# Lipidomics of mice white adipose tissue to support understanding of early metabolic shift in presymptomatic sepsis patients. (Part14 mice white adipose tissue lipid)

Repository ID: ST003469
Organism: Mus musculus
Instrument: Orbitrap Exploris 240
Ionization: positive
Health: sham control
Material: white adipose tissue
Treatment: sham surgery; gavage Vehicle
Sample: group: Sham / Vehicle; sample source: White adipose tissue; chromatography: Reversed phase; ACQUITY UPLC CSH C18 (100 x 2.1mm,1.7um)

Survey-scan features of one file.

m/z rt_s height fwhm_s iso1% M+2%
764.106 298 8.6e5 4 - -
823.148 298 4.4e5 6 72 -
802.162 299 1.4e6 5 - -
803.162 299 1.2e6 7 41 17
430.988 299 7.0e5 3 - -
645.476 299 1.3e6 6 77 -
731.246 299 6.0e5 8 - -
669.175 299 5.1e5 7 56 -
554.175 301 1.3e6 72 50 -
596.138 301 4.4e5 5 - -
595.136 301 6.6e5 10 - -
778.156 301 4.9e5 5 - -
503.108 302 5.1e6 5 54 31
579.196 302 7.5e5 8 57 34
617.152 302 4.0e5 5 46 -
624.255 303 1.5e6 5 56 45
686.181 303 1.1e6 5 69 52
415.037 303 4.2e5 5 - -
601.179 303 4.1e5 4 44 -
638.270 303 3.8e5 6 - -
744.176 304 5.0e5 4 - -
864.231 305 1.7e6 11 67 57
656.190 305 1.7e6 5 62 35
818.243 305 2.7e6 5 76 67
896.166 305 7.1e5 12 74 84
940.227 305 6.8e5 6 86 74
596.223 306 1.5e6 23 51 33
912.197 307 2.2e6 6 87 80
968.259 307 5.5e5 6 94 83
566.212 308 3.4e6 5 50 37
1001.196 308 6.7e5 7 75 -
1000.195 308 6.4e5 8 - -
850.177 308 6.2e5 5 72 70
878.203 308 6.0e5 5 - -
857.129 308 4.0e5 9 82 57
973.164 309 3.5e6 7 89 54
972.164 309 3.4e6 9 - -
822.146 309 3.4e6 5 77 63
1028.227 309 1.1e6 9 93 98
852.231 309 7.1e5 11 72 -
879.204 309 6.1e5 5 85 29
429.373 309 4.1e5 5 32 -
893.261 309 3.7e5 12 84 -
700.253 309 8.2e5 7 57 46
819.171 309 3.9e5 5 - -
820.173 309 3.9e5 5 75 -
677.177 309 3.9e5 7 65 38
728.283 310 6.5e5 5 57 50
595.137 310 3.5e6 5 59 42
672.218 310 1.2e6 4 62 43
655.194 310 5.8e5 5 - -
577.217 311 5.5e5 6 58 29
579.105 311 4.3e5 5 53 -
563.075 311 4.2e5 5 54 40
535.170 312 5.0e6 6 52 32
552.197 312 2.7e6 7 51 24
517.159 312 9.6e5 6 47 29
854.208 312 6.4e5 4 74 64
684.454 312 4.0e5 5 41 -
983.314 313 5.0e5 5 80 39
982.313 313 5.0e5 6 - -
926.249 314 4.6e6 6 86 78
645.476 314 4.1e5 5 101 -
714.214 317 1.6e6 4 62 56
707.112 317 7.7e5 5 - -
708.113 317 5.9e5 4 65 34
728.230 318 4.7e5 5 74 -
738.304 318 1.3e6 5 67 54
744.195 318 4.6e5 5 49 -
780.553 319 7.4e5 6 37 -
667.177 319 7.1e5 6 - -
668.177 319 5.9e5 6 - -
728.144 319 4.3e5 4 - -
818.242 320 6.4e6 6 74 65
745.154 320 3.7e6 5 72 67
764.106 320 6.6e5 5 - -
788.196 320 2.5e6 6 61 -
822.147 320 8.2e5 5 66 45
829.106 320 5.6e5 5 68 68
1026.226 320 3.8e5 8 - -
674.166 321 1.5e6 5 36 15
612.200 322 5.4e6 7 59 40
462.147 322 2.1e6 7 36 25
730.246 322 9.4e5 21 - -
796.207 322 5.0e5 7 - -
701.559 322 4.6e5 5 38 -
855.212 324 4.7e5 3 - -
556.173 325 5.5e5 66 - -
926.250 326 2.5e6 8 - -
655.220 326 7.8e5 6 - -
910.271 326 7.0e5 6 82 -
721.255 326 6.8e5 5 68 -
281.052 326 6.5e5 8 - -
415.037 326 4.8e5 7 - -
227.449 326 4.6e5 6 - -
691.172 327 2.9e6 7 - -
671.146 327 1.6e6 5 - -
373.099 327 1.2e6 7 - -
672.143 327 1.1e6 5 - -
711.268 327 9.5e5 7 - -
429.089 327 9.4e5 7 35 -
373.081 327 7.1e5 5 - -
917.148 327 6.3e5 6 - -
308.026 327 5.8e5 5 - -
732.244 327 5.2e5 22 - -
221.084 327 4.2e5 7 - -
671.167 327 5.0e6 5 - -
712.291 327 5.0e6 7 - -
968.261 327 4.4e6 5 78 74
445.120 327 4.4e6 6 42 20
672.165 327 4.0e6 6 46 26
713.293 327 3.9e6 5 - -
577.126 327 3.3e6 5 49 39
726.305 327 2.9e6 7 73 47
832.295 327 2.5e6 14 - -
714.288 327 2.3e6 6 57 -
299.062 327 2.2e6 6 25 16
693.169 327 2.0e6 5 36 24
684.454 327 1.7e6 4 51 -
697.255 327 1.5e6 7 - -
684.255 327 1.5e6 5 64 46
954.240 327 1.4e6 7 66 78
268.978 327 9.7e5 5 - -
675.199 327 9.3e5 6 - -
797.162 327 8.3e5 6 - -
285.010 327 8.1e5 5 - -
930.246 327 7.1e5 6 - -
656.217 327 5.8e5 6 - -
677.197 327 5.5e5 4 - -
611.185 327 5.5e5 6 - -
723.144 327 5.1e5 14 - -
821.278 327 4.3e5 14 - -
696.256 327 4.2e5 6 - -
520.140 327 4.2e5 8 - -
239.095 327 3.8e5 6 - -
804.265 328 2.9e6 7 78 -
203.086 328 2.0e6 5 - -
834.292 328 1.8e6 5 40 -
933.126 328 1.1e6 6 72 93
610.184 328 7.8e5 8 - -
225.043 328 6.9e5 7 - -
940.229 329 4.0e6 7 67 62
692.171 329 1.9e6 7 - -
359.029 329 6.3e5 7 - -
919.150 329 5.3e5 7 - -
938.212 329 3.7e5 3 - -
1000.267 329 1.6e6 7 78 80
837.621 329 1.0e6 5 - -
667.177 329 5.2e5 5 - -
744.260 330 1.8e6 43 64 51
731.246 330 6.9e5 20 - -
383.331 330 4.7e5 4 - -
822.148 330 4.0e5 3 - -
972.164 333 1.9e6 6 94 82
1028.226 334 8.9e5 6 96 94
1000.195 334 4.8e5 7 98 92
741.195 335 3.2e6 6 70 57
517.903 335 1.9e6 6 59 -
833.297 335 1.7e6 16 - -
727.143 335 9.4e5 6 71 57
798.163 335 6.5e5 19 - -
781.187 335 6.1e5 10 79 82
1034.798 335 4.3e5 5 72 -
818.241 335 6.1e6 5 75 66
804.227 335 5.3e6 5 73 57
767.136 335 5.2e6 5 66 56
783.110 335 4.1e6 6 69 65
745.154 335 4.1e6 5 69 60
789.198 335 5.0e5 5 - -
788.196 335 5.0e5 6 - -
897.167 336 5.7e5 8 84 49
896.166 337 5.5e5 12 - -
788.269 340 3.5e6 6 73 63
926.251 340 2.3e6 7 86 83
759.204 341 6.5e5 6 - -
761.204 341 3.9e5 5 - -
968.260 342 6.3e6 7 85 77
954.243 342 2.9e6 7 85 82
640.232 342 6.4e5 7 49 42
937.124 342 6.3e5 7 41 -
505.086 342 4.9e5 11 50 28
940.228 342 6.2e6 7 89 78
877.160 342 2.1e6 5 80 70
933.126 342 2.0e6 7 86 89
918.147 342 1.5e6 7 86 56
672.165 342 9.6e5 14 63 50
1000.267 342 8.9e5 7 85 85
939.212 342 4.0e5 7 - -
917.151 343 1.6e6 6 - -
921.149 344 4.3e5 7 - -
830.569 344 5.0e5 12 - -
698.499 345 1.2e6 5 44 -
754.561 346 1.5e6 5 48 -
758.223 346 3.9e5 7 - -
688.102 346 1.4e6 6 - -
300.145 346 4.3e5 74 - -
728.230 347 1.6e6 6 60 31
707.112 347 9.7e5 8 55 48
792.210 347 4.6e5 5 - -
285.010 347 4.6e5 5 - -
